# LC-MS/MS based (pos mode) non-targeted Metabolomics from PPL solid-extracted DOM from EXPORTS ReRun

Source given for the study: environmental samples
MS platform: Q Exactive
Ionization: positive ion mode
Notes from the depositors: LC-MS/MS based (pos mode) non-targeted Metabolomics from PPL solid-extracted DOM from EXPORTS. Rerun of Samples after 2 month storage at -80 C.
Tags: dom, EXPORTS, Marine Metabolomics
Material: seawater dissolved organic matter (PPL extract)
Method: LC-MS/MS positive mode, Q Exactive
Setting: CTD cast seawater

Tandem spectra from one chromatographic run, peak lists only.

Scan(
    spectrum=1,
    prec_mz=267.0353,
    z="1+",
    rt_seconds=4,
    mz=[50.988, 73.047, 91.058, 175.076, 218.148, 218.175, 229.001, 252.983, 265.019],
    intensity=[13, 100, 89, 23, 59, 29, 47, 28, 30]
)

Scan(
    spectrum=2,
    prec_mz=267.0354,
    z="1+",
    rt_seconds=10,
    mz=[73.047, 91.058, 211.028, 227.023, 229.001, 247.013, 252.983, 265.020, 267.032],
    intensity=[97, 100, 15, 14, 40, 15, 29, 19, 31]
)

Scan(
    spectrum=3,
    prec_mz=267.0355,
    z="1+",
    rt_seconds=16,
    mz=[73.047, 91.058, 173.133, 214.882, 216.983, 229.002, 252.983, 265.019],
    intensity=[100, 72, 10, 9, 11, 34, 23, 12]
)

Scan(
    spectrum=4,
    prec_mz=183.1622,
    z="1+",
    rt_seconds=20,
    mz=[56.943, 57.071, 72.938, 74.097, 90.948, 96.938, 102.949, 113.964, 114.948, 116.967, 131.975, 132.959, 141.958, 148.977, 155.975, 159.945, 159.969, 177.957],
    intensity=[3, 11, 8, 100, 4, 3, 6, 17, 3, 2, 7, 5, 4, 2, 15, 4, 5, 8]
)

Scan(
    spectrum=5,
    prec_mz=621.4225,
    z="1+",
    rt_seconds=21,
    mz=[57.071, 74.097, 147.186, 183.162, 185.159],
    intensity=[2, 100, 11, 55, 13]
)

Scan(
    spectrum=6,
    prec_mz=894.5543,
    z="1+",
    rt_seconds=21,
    mz=[74.097, 147.186, 182.974, 183.162, 184.166, 185.159, 222.995, 223.014, 292.226, 401.294, 403.291],
    intensity=[85, 18, 2, 100, 4, 31, 4, 3, 6, 15, 21]
)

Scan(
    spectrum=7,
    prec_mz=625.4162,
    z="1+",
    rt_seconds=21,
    mz=[57.071, 74.097, 75.100, 147.185, 147.832, 158.896, 183.162, 185.159, 212.184, 224.267],
    intensity=[3, 100, 2, 10, 2, 3, 29, 40, 2, 3]
)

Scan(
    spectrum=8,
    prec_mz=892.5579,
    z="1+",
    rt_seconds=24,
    mz=[74.097, 101.882, 147.173, 147.186, 183.162, 185.159, 262.267, 292.228, 333.926, 401.292, 403.288, 418.871, 604.485, 729.561],
    intensity=[72, 3, 3, 16, 100, 13, 3, 10, 3, 20, 16, 3, 3, 3]
)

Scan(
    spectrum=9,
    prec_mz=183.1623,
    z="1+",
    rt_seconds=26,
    mz=[56.943, 57.071, 72.938, 74.097, 81.070, 84.938, 90.948, 96.938, 102.949, 113.964, 114.949, 131.975, 132.959, 141.959, 155.975, 159.945, 159.968, 177.957],
    intensity=[2, 9, 6, 100, 2, 2, 3, 3, 6, 14, 2, 8, 3, 2, 15, 3, 5, 8]
)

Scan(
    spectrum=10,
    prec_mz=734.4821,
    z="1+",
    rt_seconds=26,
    mz=[74.097, 75.100, 84.009, 114.935, 130.171, 147.186, 183.162, 184.165, 185.160, 294.227, 303.317, 303.349, 405.288, 687.475, 714.792],
    intensity=[100, 3, 1, 1, 1, 13, 49, 3, 45, 3, 2, 2, 2, 2, 1]
)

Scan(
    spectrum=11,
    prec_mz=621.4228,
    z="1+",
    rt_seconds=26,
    mz=[57.071, 74.097, 147.186, 183.162, 185.159],
    intensity=[2, 100, 9, 56, 14]
)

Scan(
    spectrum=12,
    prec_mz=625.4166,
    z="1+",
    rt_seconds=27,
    mz=[62.022, 74.097, 75.101, 82.062, 138.892, 147.186, 183.162, 185.160],
    intensity=[2, 100, 3, 3, 2, 11, 23, 37]
)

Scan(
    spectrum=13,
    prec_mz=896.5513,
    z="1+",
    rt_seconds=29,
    mz=[74.097, 146.169, 147.186, 183.162, 184.165, 185.159, 292.227, 403.291, 405.286, 537.403],
    intensity=[100, 5, 25, 100, 5, 58, 13, 26, 12, 5]
)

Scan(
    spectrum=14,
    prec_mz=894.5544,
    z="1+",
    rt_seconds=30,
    mz=[74.097, 128.097, 147.186, 168.874, 183.162, 185.159, 292.229, 294.225, 401.290, 403.290, 405.287, 538.794, 713.791, 717.180, 846.954],
    intensity=[86, 3, 17, 3, 100, 30, 8, 6, 14, 26, 4, 3, 3, 3, 3]
)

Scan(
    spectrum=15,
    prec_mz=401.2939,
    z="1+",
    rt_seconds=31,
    mz=[190.988, 200.974, 218.984, 219.985, 230.969, 240.953, 241.954, 248.979, 258.964, 259.965, 276.974, 277.975, 316.953, 332.965, 354.933, 372.944, 373.945, 390.956],
    intensity=[4, 5, 46, 8, 10, 43, 9, 7, 100, 23, 17, 4, 6, 4, 8, 95, 31, 4]
)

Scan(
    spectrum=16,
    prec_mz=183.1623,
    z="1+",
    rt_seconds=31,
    mz=[86.009, 86.993, 98.978, 104.020, 105.004, 113.964, 116.989, 126.973, 131.974, 134.999, 136.000, 144.983, 153.009, 160.082, 162.994, 163.995, 172.978, 178.092],
    intensity=[3, 3, 9, 4, 3, 5, 21, 5, 3, 57, 4, 14, 33, 9, 100, 8, 10, 4]
)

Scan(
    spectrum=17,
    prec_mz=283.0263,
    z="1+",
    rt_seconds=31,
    mz=[159.067, 162.994, 172.978, 186.062, 187.063, 190.989, 191.990, 200.973, 204.021, 214.004, 218.984, 219.985, 232.015, 241.954, 242.000, 259.965, 260.010, 268.979],
    intensity=[1, 2, 2, 4, 4, 11, 3, 10, 1, 1, 100, 13, 18, 2, 3, 6, 16, 1]
)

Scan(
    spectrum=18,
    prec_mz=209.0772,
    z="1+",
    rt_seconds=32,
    mz=[140.056, 144.984, 158.066, 162.994, 168.051, 176.077, 180.960, 186.011, 186.061, 204.072, 209.077],
    intensity=[7, 2, 46, 28, 7, 28, 3, 4, 100, 23, 2]
)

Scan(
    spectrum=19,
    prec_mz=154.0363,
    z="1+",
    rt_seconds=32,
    mz=[70.980, 84.012, 85.015, 88.991, 89.994, 102.022, 103.026, 107.001, 108.004, 112.007, 113.010, 120.033, 121.036, 125.011, 130.017, 131.020, 148.027, 149.031],
    intensity=[29, 27, 15, 36, 8, 60, 34, 38, 10, 9, 11, 33, 17, 9, 83, 100, 25, 36]
)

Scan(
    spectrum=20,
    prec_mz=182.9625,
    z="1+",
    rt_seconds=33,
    mz=[68.983, 86.009, 86.993, 98.978, 104.020, 105.004, 116.989, 126.973, 134.999, 144.983, 153.009, 154.968, 160.064, 160.082, 162.994, 172.978, 178.074, 178.092],
    intensity=[2, 2, 3, 9, 3, 2, 21, 5, 56, 15, 33, 2, 1, 6, 100, 11, 1, 2]
)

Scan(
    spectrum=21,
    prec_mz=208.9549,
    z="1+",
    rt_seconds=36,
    mz=[68.983, 79.889, 80.948, 82.945, 86.993, 90.976, 140.057, 150.830, 158.066, 162.189, 168.050, 176.077, 180.960, 186.061, 190.944, 204.072, 208.955],
    intensity=[2, 1, 8, 10, 4, 2, 2, 1, 21, 1, 3, 11, 10, 48, 4, 11, 100]
)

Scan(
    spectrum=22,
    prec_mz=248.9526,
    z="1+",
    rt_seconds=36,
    mz=[68.983, 82.945, 86.993, 96.922, 100.025, 110.009, 112.007, 128.019, 129.021, 130.017, 146.030, 148.028, 184.911, 202.921, 220.931, 225.937, 238.941, 243.948],
    intensity=[4, 5, 7, 16, 5, 9, 5, 49, 5, 26, 11, 8, 6, 100, 69, 36, 6, 18]
)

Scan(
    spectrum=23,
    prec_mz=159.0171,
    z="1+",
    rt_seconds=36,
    mz=[58.954, 76.965, 94.975, 99.980, 117.991, 118.035, 136.001, 136.046, 141.006, 154.012, 159.017],
    intensity=[13, 1, 1, 24, 89, 2, 100, 1, 2, 13, 4]
)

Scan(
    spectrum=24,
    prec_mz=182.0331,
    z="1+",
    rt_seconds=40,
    mz=[58.954, 76.965, 94.975, 99.980, 100.025, 102.022, 117.991, 120.033, 136.001, 141.006, 159.017, 163.938],
    intensity=[13, 1, 1, 26, 1, 2, 93, 1, 100, 6, 11, 2]
)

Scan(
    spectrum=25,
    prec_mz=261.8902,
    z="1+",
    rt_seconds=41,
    mz=[64.016, 64.056, 67.972, 80.948, 96.923, 242.950, 256.885, 257.050],
    intensity=[100, 5, 6, 21, 6, 8, 6, 10]
)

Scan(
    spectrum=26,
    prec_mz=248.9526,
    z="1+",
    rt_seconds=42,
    mz=[68.983, 80.948, 86.993, 96.922, 110.009, 112.006, 128.019, 130.017, 146.029, 148.027, 175.075, 184.910, 202.920, 211.952, 220.931, 225.937, 238.940, 243.949],
    intensity=[7, 6, 7, 31, 11, 6, 57, 27, 9, 9, 5, 8, 100, 11, 79, 46, 8, 26]
)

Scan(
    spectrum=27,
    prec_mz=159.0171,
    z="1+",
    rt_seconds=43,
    mz=[58.954, 76.965, 94.976, 99.980, 117.991, 118.035, 136.001, 141.006, 154.011, 159.017],
    intensity=[13, 1, 1, 24, 86, 1, 100, 3, 7, 5]
)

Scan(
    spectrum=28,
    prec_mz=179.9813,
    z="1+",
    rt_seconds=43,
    mz=[77.009, 82.014, 100.025, 106.899, 118.035, 123.041, 156.965, 161.940, 174.976, 179.981],
    intensity=[1, 34, 100, 1, 46, 1, 2, 3, 5, 34]
)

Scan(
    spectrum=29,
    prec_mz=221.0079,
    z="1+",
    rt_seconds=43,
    mz=[64.016, 73.047, 80.948, 82.014, 91.058, 100.025, 118.035, 124.897, 126.895, 136.045, 175.076, 179.981, 197.961, 197.970, 197.992, 202.997, 216.002, 221.007],
    intensity=[3, 4, 10, 17, 5, 44, 20, 3, 2, 4, 5, 50, 2, 3, 100, 3, 6, 3]
)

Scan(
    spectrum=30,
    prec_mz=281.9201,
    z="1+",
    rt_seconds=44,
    mz=[64.016, 80.948, 89.915, 262.882],
    intensity=[100, 11, 4, 5]
)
